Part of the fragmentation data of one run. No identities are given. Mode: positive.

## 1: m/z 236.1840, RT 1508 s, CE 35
over 30%	86.0996, 87.0852
10 to 30%	166.1977
up to 10%	151.0857

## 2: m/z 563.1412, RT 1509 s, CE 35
over 30%	329.1006, 439.1926, 533.4059, 534.1572, 545.0108, 553.6209
10 to 30%	234.9857, 311.2153, 324.0746, 371.1519, 432.5076, 437.7567, 462.5626, 471.3831, 475.5069, 476.8298, 502.1349, 519.1639, 531.5637, 535.0372, 542.2277, 544.0535

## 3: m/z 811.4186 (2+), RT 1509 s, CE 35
over 30%	679.8159, 680.5107, 736.3177, 737.0749, 788.1666
10 to 30%	666.0790, 722.6225, 1164.5869, 1165.6243, 1221.5616
up to 10%	666.9372, 681.5184, 728.0905, 789.0323, 793.2776, 794.0485, 801.6885, 994.3969, 1065.5271, 1066.5151, 1166.6295, 1222.6654

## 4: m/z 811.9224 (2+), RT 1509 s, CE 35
over 30%	680.5695, 736.9445
10 to 30%	679.9469, 788.3895, 1165.5574
up to 10%	666.2397, 667.0273, 681.6011, 722.8363, 723.5580, 728.0943, 737.9427, 789.1146, 794.0428, 801.8494, 802.4761, 1066.5435, 1164.6467, 1166.5474, 1221.6555, 1222.5564, 1223.5859

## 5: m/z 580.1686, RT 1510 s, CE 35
over 30%	367.2064, 547.2522, 550.4614, 570.4450
10 to 30%	195.1205, 335.1864, 368.2318, 515.7631, 534.9781, 548.3342, 562.1998
up to 10%	308.3505, 397.2871, 417.8577, 448.3048, 536.0106, 544.2526, 549.4453, 551.4925, 557.3080, 561.1461, 571.4857

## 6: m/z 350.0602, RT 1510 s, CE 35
over 30%	177.1076, 306.0179, 306.9483, 321.9767, 323.0626, 333.7691, 335.0005
10 to 30%	290.8133, 294.0855, 323.8773, 336.0899
up to 10%	231.8860, 244.2328, 273.2670, 302.1082, 303.0084, 324.8365, 327.3387, 332.2611, 340.0186, 340.9808, 347.9398

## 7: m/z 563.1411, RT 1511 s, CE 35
over 30%	247.0660, 329.1683, 441.2532, 475.3909, 531.5304, 533.2662, 534.0895, 534.8397, 545.1481, 547.0809, 549.0411
10 to 30%	353.0577, 400.2509, 401.0021, 420.7795, 465.2795, 505.9704, 516.8903, 519.0002, 544.1121, 546.4750, 553.7220

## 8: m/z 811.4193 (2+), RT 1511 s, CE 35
over 30%	736.5681
10 to 30%	666.1053, 679.8463, 680.5650, 722.6144, 737.5430, 787.8670, 1164.4735
up to 10%	667.0320, 723.4702, 727.6219, 728.4372, 788.5703, 793.2653, 794.0609, 802.0061, 994.4817, 1065.4797, 1066.5447, 1165.5107, 1221.5645, 1222.5974

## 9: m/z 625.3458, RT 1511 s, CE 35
over 30%	413.2070, 607.2363
10 to 30%	395.3281, 608.3171
up to 10%	195.0439, 231.2067, 359.1156, 381.2281, 397.2219, 414.3196, 415.4193, 448.4031, 450.3869, 462.2929, 463.2227, 503.1409, 562.9485, 564.9977, 581.3314, 589.1976, 593.2744, 612.9453

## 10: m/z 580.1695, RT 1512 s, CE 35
over 30%	367.2260, 547.2390, 550.3264, 570.4692
10 to 30%	195.0724, 335.1862, 368.2625, 535.2234, 548.2441
up to 10%	177.1951, 192.1842, 307.2368, 336.2107, 418.0707, 448.2226, 495.6555, 516.0403, 536.0395, 551.3896, 557.6660, 561.3007, 562.1824

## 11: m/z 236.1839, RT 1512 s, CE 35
over 30%	86.0857
10 to 30%	166.0626
up to 10%	151.0548

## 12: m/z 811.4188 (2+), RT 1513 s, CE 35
over 30%	736.5892
10 to 30%	666.0620, 679.8638, 680.5243, 722.5901, 737.5209, 788.1237, 1164.5502
up to 10%	456.2529, 723.6113, 728.0787, 789.0244, 793.6179, 794.6756, 801.7027, 994.4863, 1065.4460, 1066.5537, 1165.5271, 1166.4626, 1221.5933, 1222.6173

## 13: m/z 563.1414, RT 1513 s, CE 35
over 30%	329.1055, 401.4067, 439.0464, 475.3375, 533.3384, 534.0955, 535.0589, 542.4752, 545.1578
10 to 30%	204.9872, 247.1477, 353.1937, 400.0235, 433.2957, 476.1926, 502.9241, 506.2982, 519.0416, 531.5761, 544.0560, 549.3680, 553.2198

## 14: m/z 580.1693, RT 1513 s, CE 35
over 30%	367.1946, 550.3750, 570.2455
10 to 30%	195.0082, 335.1703, 368.3011, 515.9215, 535.2859, 547.2996, 548.2504, 549.5860, 561.2573, 570.8993
up to 10%	177.0733, 307.3285, 397.2471, 418.2033, 522.3920, 536.3262, 551.3758, 557.4370, 562.1988

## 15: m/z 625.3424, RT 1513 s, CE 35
over 30%	413.3634, 607.2750
10 to 30%	462.3462, 608.3547
up to 10%	195.2117, 359.1829, 381.3235, 395.2769, 412.7193, 414.1820, 415.3710, 450.2054, 459.0903, 463.3892, 502.3295, 559.3948, 575.3917, 578.8076, 581.0612, 588.9297, 593.2154, 605.8768

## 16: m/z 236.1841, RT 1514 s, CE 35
over 30%	86.0847, 87.1047
10 to 30%	166.0977
up to 10%	151.0944

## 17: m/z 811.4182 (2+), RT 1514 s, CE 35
over 30%	680.1024, 736.5873
10 to 30%	722.6149, 737.4932, 788.5854, 1164.5463
up to 10%	665.8448, 666.5780, 681.1002, 723.5521, 727.7501, 787.8893, 793.1688, 793.9621, 802.0134, 994.5334, 1065.4030, 1066.4680, 1165.5212, 1166.5211, 1221.6239, 1222.6561

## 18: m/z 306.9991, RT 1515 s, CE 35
over 30%	260.9683, 263.0757, 265.1282, 266.0576, 276.9178, 279.0833, 283.9525, 288.3106, 289.2881
10 to 30%	137.1181, 193.0465, 222.8894, 244.1767, 247.0529, 249.0248, 270.2273, 280.0601, 283.0421, 286.2552, 292.2206, 298.1751, 299.0673

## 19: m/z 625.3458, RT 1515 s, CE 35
over 30%	413.1978, 607.2117
10 to 30%	381.3016, 395.2724, 462.4194, 608.2202
up to 10%	195.1334, 358.7986, 363.2229, 382.2349, 414.1244, 415.2310, 417.2701, 448.2785, 450.2484, 463.3923, 570.4786, 581.1878, 589.2039, 593.3013, 609.8896, 613.7270

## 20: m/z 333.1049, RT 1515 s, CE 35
over 30%	248.9920, 287.1393, 307.9282, 315.0697, 318.0280
10 to 30%	200.9768, 234.0984, 238.8315, 250.0369, 265.2818, 273.0336, 289.0490, 303.0732, 304.3430, 305.1392, 317.0823, 326.3094
up to 10%	193.0931, 301.0934, 305.9839, 308.6982, 324.7298

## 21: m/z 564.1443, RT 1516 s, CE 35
over 30%	329.1570, 534.2974, 536.9504, 542.8051, 544.9990, 546.0557, 552.2260
10 to 30%	247.1676, 298.0330, 311.0115, 353.1722, 371.1039, 395.0480, 426.8827, 439.0727, 462.3257, 473.7922, 482.6962, 519.2233, 534.9682, 543.5145, 548.8333

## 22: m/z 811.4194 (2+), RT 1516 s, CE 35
over 30%	680.0927, 736.3312, 737.1096
10 to 30%	666.0326, 680.9938, 722.6489, 788.1529, 789.0674, 793.2315, 801.7452, 1065.4349, 1164.5391, 1165.5503
up to 10%	308.2428, 723.5491, 738.0516, 793.9495, 994.4440, 1066.4325, 1166.5360, 1221.6062, 1222.6141

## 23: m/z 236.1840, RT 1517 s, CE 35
over 30%	86.0946, 87.0983
10 to 30%	166.1542
up to 10%	151.1640, 221.1012

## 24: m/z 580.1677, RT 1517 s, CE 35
over 30%	367.1873, 368.1820, 547.2584, 550.4371, 570.4761
10 to 30%	177.1008, 195.1639, 335.1633, 515.8889, 535.0919, 536.1401, 548.3364, 561.2252, 562.1431
up to 10%	307.2023, 365.9170, 397.3586, 544.9513, 549.4943, 551.4103, 557.5278, 563.0661

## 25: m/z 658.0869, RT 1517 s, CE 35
over 30%	425.0510, 588.8806, 611.7261, 613.0988, 616.8491, 625.1465, 639.2105, 640.2494
10 to 30%	338.7811, 390.7670, 409.1866, 442.7852, 495.3188, 528.9966, 553.3032, 595.2432, 596.2637, 597.0314, 614.2104, 621.0676, 622.1579, 623.0533

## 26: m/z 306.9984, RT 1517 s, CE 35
over 30%	265.0924, 265.9393, 278.9536, 288.3570, 289.0667, 297.7833
10 to 30%	215.1532, 223.2466, 244.1398, 246.9705, 262.9366, 264.1203, 279.8903, 290.0093, 292.1434
up to 10%	201.1303, 249.0457, 271.1561, 277.0912, 278.3112, 291.2371, 294.0628

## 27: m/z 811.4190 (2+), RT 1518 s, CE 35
over 30%	680.1078, 736.5987
10 to 30%	722.6611, 737.5689, 788.1529, 1164.4883
up to 10%	308.2444, 666.0559, 681.0294, 727.7175, 789.1562, 792.7053, 793.3663, 794.2082, 802.0617, 994.5098, 1065.5321, 1066.5459, 1165.5896, 1166.5881, 1221.5649, 1222.5461

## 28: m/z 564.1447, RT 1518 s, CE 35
over 30%	247.0759, 329.0981, 438.9905, 534.4464, 536.9254, 545.1092
10 to 30%	311.2993, 330.2388, 352.9455, 416.3949, 427.0082, 434.1359, 461.9567, 471.7273, 503.2130, 508.7726, 519.1268, 535.4027, 542.8472, 546.1940, 547.4992, 552.8292

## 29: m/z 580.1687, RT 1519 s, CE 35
over 30%	367.1969, 535.0616, 547.2475, 550.1719, 570.4512
10 to 30%	177.1407, 195.1493, 335.1994, 368.2334, 536.2346, 548.3180, 550.9276, 562.2256
up to 10%	397.2405, 448.2180, 489.3559, 514.8698, 515.9740, 544.2085, 557.3076, 561.1197, 563.3190

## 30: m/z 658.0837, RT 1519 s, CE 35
over 30%	391.1537, 576.9985, 588.8895, 613.1985, 616.9438, 639.1680, 640.3017
10 to 30%	371.1028, 392.0905, 409.1616, 437.1586, 466.3367, 481.9587, 495.1407, 529.2005, 558.4288, 606.2855, 611.8738, 614.3017, 616.2761, 631.3602, 648.2375

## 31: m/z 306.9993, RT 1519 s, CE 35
over 30%	266.0251
10 to 30%	264.9185, 279.0710, 279.9867, 288.3201, 289.2610
up to 10%	159.0421, 189.1087, 222.9315, 237.0308, 243.1846, 244.1254, 247.2357, 249.0380, 261.1237, 275.8219, 278.1584, 283.0113, 283.8610, 290.7812, 291.9512, 298.6849

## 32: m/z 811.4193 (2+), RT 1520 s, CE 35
over 30%	680.1122, 736.6082
10 to 30%	722.6084, 737.5339, 788.1364, 1164.5435
up to 10%	538.3447, 665.8456, 666.4842, 681.1190, 728.1542, 789.0561, 793.1448, 793.9575, 801.8338, 994.3820, 1065.4822, 1066.5183, 1165.5785, 1166.5273, 1221.5188, 1222.5936

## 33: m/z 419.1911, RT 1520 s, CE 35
over 30%	288.2374, 363.6657, 378.1583, 389.2197, 391.1117, 400.9992, 403.1139, 408.0764
10 to 30%	144.1666, 282.2048, 317.1423, 334.1337, 335.1142, 347.2773, 358.8907, 373.0431, 374.9682, 377.1805, 379.6721, 388.2303, 404.0933, 412.0927

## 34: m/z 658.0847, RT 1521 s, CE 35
over 30%	409.0104, 482.1418, 495.2438, 529.0202, 588.7372, 611.9515, 613.0723, 639.2966, 640.2962
10 to 30%	392.2573, 409.8528, 425.1728, 466.5353, 571.1078, 576.2085, 595.2993, 596.5995, 599.1519, 614.1550, 621.0681, 625.1337, 626.1920

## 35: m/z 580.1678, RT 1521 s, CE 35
over 30%	367.2851, 550.4127, 570.4397
10 to 30%	177.1716, 195.2341, 335.3202, 368.2498, 535.1168, 547.2693, 548.2445, 549.7028, 562.0805
up to 10%	307.3203, 418.3364, 448.2604, 458.0420, 536.3149, 551.3265, 557.4512, 561.2838, 563.2386, 571.3338

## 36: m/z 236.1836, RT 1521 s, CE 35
over 30%	86.1176, 87.0819
10 to 30%	166.0932
up to 10%	151.1136, 218.0670

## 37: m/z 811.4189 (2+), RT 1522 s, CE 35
over 30%	680.0890, 736.6282
10 to 30%	737.6295, 788.1458, 1164.5403
up to 10%	665.7798, 666.4040, 680.9041, 722.4365, 723.1083, 728.4715, 789.0005, 793.1704, 793.8902, 801.7734, 994.4121, 1065.4336, 1066.3887, 1165.5481, 1166.5321, 1221.6653, 1222.6823

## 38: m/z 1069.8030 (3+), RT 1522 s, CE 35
over 30%	1032.6228, 1465.7665
10 to 30%	1023.3064, 1026.7352, 1037.0059, 1358.1190, 1408.8119, 1409.4133, 1443.2345, 1452.3110, 1466.6412, 1500.2306, 1547.8282, 1548.7529
up to 10%	1000.1024, 1009.6979, 1218.8119, 1303.9756, 1359.1279, 1416.5990, 1444.0253, 1456.9646

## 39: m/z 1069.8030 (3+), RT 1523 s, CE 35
over 30%	1032.3345, 1465.2469, 1547.4401
10 to 30%	1054.4933, 1357.5182, 1386.0416, 1408.7634, 1415.4005, 1442.4999, 1451.2285, 1456.0964, 1548.1586
up to 10%	967.9124, 999.9650, 1008.4856, 1026.3806, 1218.8093, 1303.5836, 1358.2749, 1443.2372, 1498.8800, 1499.5525

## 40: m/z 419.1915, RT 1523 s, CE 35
over 30%	378.1109, 401.0767, 403.1345, 404.1626
10 to 30%	175.1275, 187.1615, 255.0648, 271.9756, 288.1125, 293.3191, 294.8010, 299.0909, 302.8701, 323.3331, 349.3724, 372.9717, 373.8826, 374.9614, 387.2895, 392.2653, 404.9954, 409.4239

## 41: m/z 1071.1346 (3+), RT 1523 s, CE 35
over 30%	1033.0505, 1466.0122, 1466.8275
10 to 30%	1027.1122, 1055.5327, 1409.8112, 1443.7660, 1452.7283, 1457.6050, 1500.3214, 1549.2369
up to 10%	1000.2743, 1009.1165, 1010.3395, 1023.7820, 1359.0043, 1410.6523, 1415.0875, 1416.4008, 1417.3368, 1451.9982, 1548.5033

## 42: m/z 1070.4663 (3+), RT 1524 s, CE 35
over 30%	1032.7018, 1465.8287, 1466.5997, 1548.3346
10 to 30%	977.6639, 1008.8475, 1009.7202, 1023.1661, 1026.6307, 1055.1512, 1358.4531, 1409.2417, 1416.3661, 1442.9279, 1443.7009, 1451.7628, 1456.6938, 1499.5918, 1533.8994
up to 10%	1016.9641, 1036.3372, 1303.7987

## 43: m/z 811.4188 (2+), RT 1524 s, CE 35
over 30%	680.0622, 736.5746
10 to 30%	665.9888, 722.6989, 737.4993, 788.1005, 1164.5464
up to 10%	666.9589, 680.9806, 727.6127, 728.3138, 789.0555, 792.8227, 793.4865, 801.9962, 994.4820, 1065.4589, 1066.5447, 1165.5533, 1166.5535, 1221.6263, 1222.5872

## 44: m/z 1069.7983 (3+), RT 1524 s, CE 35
over 30%	1032.2173, 1465.5575
10 to 30%	1022.5627, 1026.1838, 1035.9182, 1054.8213, 1303.6542, 1357.6307, 1360.3689, 1408.4581, 1415.9049, 1442.8760, 1451.4186, 1456.2889, 1462.6859, 1464.9442, 1547.7295
up to 10%	1008.6387, 1030.6740, 1048.8723, 1476.4822, 1499.4735

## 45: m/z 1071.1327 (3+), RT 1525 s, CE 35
over 30%	1033.0386, 1466.0044, 1466.7944, 1549.2391
10 to 30%	1023.5254, 1026.9692, 1055.3135, 1358.6207, 1409.8217, 1416.8353, 1443.5214, 1444.3170, 1452.2803, 1457.9171, 1500.1965
up to 10%	1000.3173, 1001.1533, 1304.9335, 1359.4625, 1361.2098, 1478.3378, 1548.4320

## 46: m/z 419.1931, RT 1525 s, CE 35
over 30%	334.1379, 373.1662, 374.0416, 378.3505, 388.0981, 396.0364, 397.3747, 401.2514, 402.7775, 403.7299, 405.0632
10 to 30%	187.7740, 227.0652, 305.8573, 309.3732, 317.2246, 357.3599, 365.3910, 371.1794, 379.1661, 390.4162, 407.7961

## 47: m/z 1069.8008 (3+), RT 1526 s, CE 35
over 30%	1032.7156, 1443.2341, 1465.7035, 1466.5822, 1499.8795, 1548.7535
10 to 30%	1026.5635, 1055.1150, 1219.2701, 1304.0977, 1408.8947, 1409.5819, 1416.4562, 1451.8075, 1456.6832, 1485.4432, 1548.0170
up to 10%	968.2856, 994.7185, 1023.1061, 1358.1577, 1457.4307

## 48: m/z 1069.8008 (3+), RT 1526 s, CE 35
over 30%	1032.4124, 1465.2960, 1547.7596
10 to 30%	1023.0006, 1026.3177, 1054.6187, 1357.8466, 1408.6356, 1428.9888, 1442.5663, 1451.4629, 1456.4436, 1490.6357, 1499.1722
up to 10%	999.7786, 1009.7184, 1031.8030, 1036.8696, 1304.1250, 1343.7784, 1359.8604, 1414.3370

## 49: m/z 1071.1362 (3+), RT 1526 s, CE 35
over 30%	1033.1648, 1466.3413, 1467.2225
10 to 30%	1023.7500, 1027.1406, 1055.8265, 1358.7970, 1409.7150, 1443.4208, 1444.2877, 1548.9883, 1549.6621
up to 10%	968.4729, 1009.6981, 1036.8633, 1359.6863, 1361.7725, 1416.7139, 1452.4785, 1453.2048, 1500.2482, 1501.1190

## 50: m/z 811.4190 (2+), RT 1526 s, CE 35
over 30%	680.1096, 736.6042
10 to 30%	666.0734, 722.6354, 737.5468, 788.1340, 1164.5530
up to 10%	308.2169, 680.9801, 723.5598, 728.2855, 789.1197, 792.8197, 793.6046, 801.8132, 994.4661, 1065.5374, 1066.5316, 1165.5424, 1166.6411, 1221.6301, 1222.6644

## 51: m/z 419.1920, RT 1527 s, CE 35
over 30%	378.1762, 401.2084, 403.2187
10 to 30%	218.7500, 257.1463, 259.1754, 274.1273, 286.1304, 347.2052, 348.1792, 358.9724, 375.0634, 387.1221, 391.1923, 395.7715, 407.4922
up to 10%	283.1718, 313.2968, 314.2897, 388.1509, 392.2647, 404.9776

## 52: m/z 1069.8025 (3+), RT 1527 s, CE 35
over 30%	1032.6687, 1409.2367, 1443.2014, 1465.4926, 1466.2167
10 to 30%	1000.1023, 1026.7524, 1055.1865, 1357.8362, 1358.6271, 1360.8063, 1451.4159, 1452.1659, 1456.3380, 1477.1105, 1499.8831, 1548.0280, 1548.7958
up to 10%	977.4758, 1304.8997, 1444.0713, 1457.2855

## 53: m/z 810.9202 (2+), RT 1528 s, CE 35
over 30%	679.8538, 680.5138, 736.2888, 736.9976, 1164.5100
10 to 30%	665.8748, 666.6519, 722.6002, 788.0887, 793.1833, 1165.5886, 1221.5887
up to 10%	308.2194, 727.6987, 728.4394, 789.0432, 801.6750, 994.3874, 1065.4424, 1066.4684, 1166.4684, 1222.6329

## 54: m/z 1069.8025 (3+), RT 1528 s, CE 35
over 30%	1032.2086, 1464.9935, 1465.6902, 1547.7684
10 to 30%	999.9305, 1022.8711, 1026.5125, 1054.9573, 1408.4493, 1415.8528, 1442.7155, 1451.3132, 1456.0648, 1499.1132
up to 10%	1008.7920, 1009.4855, 1037.2020, 1275.0515, 1380.6290, 1394.8502, 1409.1301, 1414.2324

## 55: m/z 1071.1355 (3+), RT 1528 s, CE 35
over 30%	1032.6667, 1033.2988, 1409.7712, 1443.6582, 1465.9685, 1466.7952, 1549.3496
10 to 30%	1000.7045, 1009.7019, 1023.3162, 1024.0188, 1027.5557, 1055.3789, 1358.6327, 1410.5840, 1416.8201, 1451.8962, 1452.8722, 1467.6930, 1500.3390, 1548.6356
up to 10%	1444.4259

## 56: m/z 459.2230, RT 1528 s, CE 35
over 30%	211.2243, 441.1499, 443.0952
10 to 30%	175.1120, 309.2812, 369.0223, 373.0521, 386.2921, 413.1613, 422.9030, 427.0121, 429.1190, 436.9239, 441.9149, 449.9158, 454.0633
up to 10%	247.2863, 265.3031, 300.9439, 350.9420, 382.9633, 445.0996

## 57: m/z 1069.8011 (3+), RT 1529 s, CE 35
over 30%	1032.6871, 1465.7266
10 to 30%	1000.1344, 1023.3364, 1055.1201, 1358.2974, 1409.2137, 1442.8513, 1443.5975, 1451.7025, 1466.6829, 1499.7001, 1548.2706, 1548.9281
up to 10%	1008.9249, 1017.3928, 1026.5210, 1049.2550, 1304.2806, 1410.1024, 1416.2893, 1456.7842

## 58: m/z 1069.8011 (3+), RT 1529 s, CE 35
over 30%	1032.2589, 1465.2415, 1547.7723
10 to 30%	999.7662, 1022.8645, 1026.2034, 1054.5847, 1357.7599, 1408.7109, 1442.4292, 1443.0660, 1451.1542, 1499.6322
up to 10%	1008.6311, 1013.4031, 1218.5342, 1303.4832, 1343.5238, 1415.4918, 1456.1168, 1476.3690, 1498.9957

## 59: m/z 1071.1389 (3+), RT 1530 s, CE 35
over 30%	1033.2032, 1465.9716, 1466.7941
10 to 30%	1001.0383, 1023.6226, 1027.2113, 1055.5833, 1410.2601, 1443.7538, 1444.6356, 1457.5220, 1467.6571, 1500.2942, 1548.8142, 1549.6134
up to 10%	1049.6740, 1358.5731, 1409.4122, 1416.3441, 1452.0994, 1452.8274, 1491.8324

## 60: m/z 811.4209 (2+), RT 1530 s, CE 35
over 30%	680.0938, 736.3557, 737.1011
10 to 30%	666.0070, 680.8839, 722.6845, 788.1053, 793.5267, 1065.5212, 1164.5546, 1165.5194, 1221.6171
up to 10%	308.2245, 681.4879, 723.6132, 727.7172, 789.0681, 792.7855, 801.7018, 994.4935, 1066.5277, 1222.5929

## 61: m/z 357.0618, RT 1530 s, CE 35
over 30%	339.0919
10 to 30%	340.9995
up to 10%	325.0138, 342.8557

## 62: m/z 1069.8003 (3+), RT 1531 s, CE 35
over 30%	1032.7141, 1443.1627, 1465.3770, 1466.0500, 1548.4611
10 to 30%	1000.5170, 1023.1078, 1026.9520, 1055.0457, 1357.9725, 1358.6962, 1409.3040, 1466.6893
up to 10%	962.5853, 977.6010, 999.6805, 1036.3679, 1344.5436, 1360.8373, 1456.7660, 1499.5231, 1500.3820

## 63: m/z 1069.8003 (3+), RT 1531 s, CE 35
over 30%	1032.2097, 1408.5824, 1465.2811
10 to 30%	1000.1638, 1008.6455, 1026.0872, 1054.6415, 1357.6250, 1360.3851, 1415.7494, 1428.6390, 1442.5587, 1443.2659, 1450.9827, 1451.6140, 1456.5619, 1499.6466, 1547.4342, 1548.1195
up to 10%	1218.5068, 1399.9207, 1498.9659

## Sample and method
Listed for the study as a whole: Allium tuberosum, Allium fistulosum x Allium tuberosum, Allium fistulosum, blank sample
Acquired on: LTQ-FT (Thermo Fisher Scientific)
Sample: tissue: leaf; cultivar: Kinumidori; organism: Allium tuberosum
Title: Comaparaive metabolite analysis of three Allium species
